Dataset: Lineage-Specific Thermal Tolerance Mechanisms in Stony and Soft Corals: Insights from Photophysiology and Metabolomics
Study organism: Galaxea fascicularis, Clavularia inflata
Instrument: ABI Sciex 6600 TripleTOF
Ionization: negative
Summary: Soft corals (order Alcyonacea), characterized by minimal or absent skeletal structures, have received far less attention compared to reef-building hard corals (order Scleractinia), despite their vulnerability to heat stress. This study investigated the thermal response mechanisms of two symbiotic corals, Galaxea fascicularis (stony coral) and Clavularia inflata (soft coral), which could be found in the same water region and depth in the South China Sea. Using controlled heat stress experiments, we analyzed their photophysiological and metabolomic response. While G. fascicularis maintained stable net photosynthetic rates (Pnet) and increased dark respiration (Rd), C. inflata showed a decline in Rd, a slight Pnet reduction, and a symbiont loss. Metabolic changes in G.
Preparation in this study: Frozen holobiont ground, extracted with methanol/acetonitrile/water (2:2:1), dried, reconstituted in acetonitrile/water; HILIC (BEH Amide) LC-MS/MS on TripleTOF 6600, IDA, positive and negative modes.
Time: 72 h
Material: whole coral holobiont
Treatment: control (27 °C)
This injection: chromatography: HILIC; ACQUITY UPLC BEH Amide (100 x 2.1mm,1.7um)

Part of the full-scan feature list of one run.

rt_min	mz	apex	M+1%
4.63	242.025	1.5e6	-
4.63	146.000	1.5e6	-
4.63	188.005	1.5e6	-
4.63	538.204	1.5e6	-
4.63	199.988	1.4e6	-
4.63	157.036	1.4e6	-
4.63	154.051	1.4e6	-
4.63	97.030	1.4e6	-
4.63	108.009	1.3e6	-
4.63	258.056	1.3e6	-
4.63	138.020	1.2e6	-
4.63	222.078	1.1e6	-
4.63	256.082	1.1e6	-
4.63	233.057	1.1e6	-
4.63	219.041	1.0e6	-
4.63	163.051	1.0e6	-
4.63	166.995	1.0e6	-
4.63	170.011	1.0e6	-
4.63	199.062	9.3e5	-
4.63	234.078	9.2e5	-
4.63	385.126	8.9e5	-
4.63	136.999	8.7e5	-
4.63	265.148	8.5e5	-
4.63	485.049	8.0e5	-
4.63	210.041	7.8e5	-
4.63	92.014	7.7e5	-
4.63	221.057	7.7e5	-
4.63	159.015	7.4e5	-
4.64	174.993	3.1e6	-
4.64	375.996	6.6e5	-
4.65	82.041	5.4e6	-
4.65	283.130	1.4e6	-
4.65	189.980	7.2e5	-
4.65	183.042	6.5e5	-
4.67	218.104	1.1e6	-
4.69	224.033	4.3e6	-
4.69	205.000	2.4e6	-
4.69	226.030	1.3e6	-
4.69	257.819	1.3e6	-
4.70	225.089	7.1e5	-
4.71	85.006	1.1e6	-
4.71	682.977	6.4e5	-
4.72	116.929	3.5e6	-
4.72	315.039	1.2e6	-
4.74	79.030	4.8e6	-
4.75	227.006	2.0e6	-
4.75	140.010	7.9e5	-
4.75	93.046	7.6e5	-
4.78	99.020	1.0e7	-
4.78	194.906	2.0e6	-
4.80	87.020	4.1e6	-
4.81	82.030	3.1e6	7
4.81	185.022	3.0e6	-
4.81	210.026	9.7e5	-
4.83	146.046	2.5e6	-
4.83	162.041	1.9e6	-
4.83	79.957	1.9e6	-
4.83	458.083	1.0e6	-
4.83	116.035	8.8e5	-
4.83	152.996	7.9e5	-
4.83	442.106	7.4e5	-
4.83	281.997	6.6e5	-
4.84	144.067	1.1e7	8
4.84	79.030	4.8e6	-
4.84	126.003	1.2e6	-
4.84	225.026	6.7e5	-
4.84	155.046	6.7e5	-
4.84	640.242	6.5e5	-
4.85	158.046	5.4e6	7
4.85	206.049	3.5e6	12
4.85	175.025	2.3e6	-
4.85	229.003	1.9e6	-
4.85	173.057	1.5e6	-
4.86	99.020	9.5e6	-
4.86	399.162	2.4e6	-
4.86	169.062	2.0e6	-
4.86	312.094	1.2e6	-
4.86	411.162	9.2e5	29
4.88	129.019	5.9e6	7
4.88	351.215	9.3e5	-
4.88	192.034	9.2e5	-
4.88	173.036	8.3e5	-
4.88	328.072	6.7e5	-
4.89	201.088	1.3e7	11
4.89	158.082	1.1e7	8
4.89	300.094	8.1e6	23
4.89	204.088	4.2e6	9
4.89	377.193	1.9e6	-
4.89	124.008	1.9e6	-
4.89	194.059	1.9e6	-
4.89	219.101	1.4e6	-
4.89	657.321	1.4e6	41
4.89	205.083	1.2e6	-
4.89	114.092	8.7e5	-
4.89	165.041	7.0e5	-
4.89	1013.551	6.9e5	-
4.90	231.099	5.4e6	9
4.90	116.025	4.6e6	-
4.90	71.014	3.5e6	-
4.90	213.026	2.9e6	15
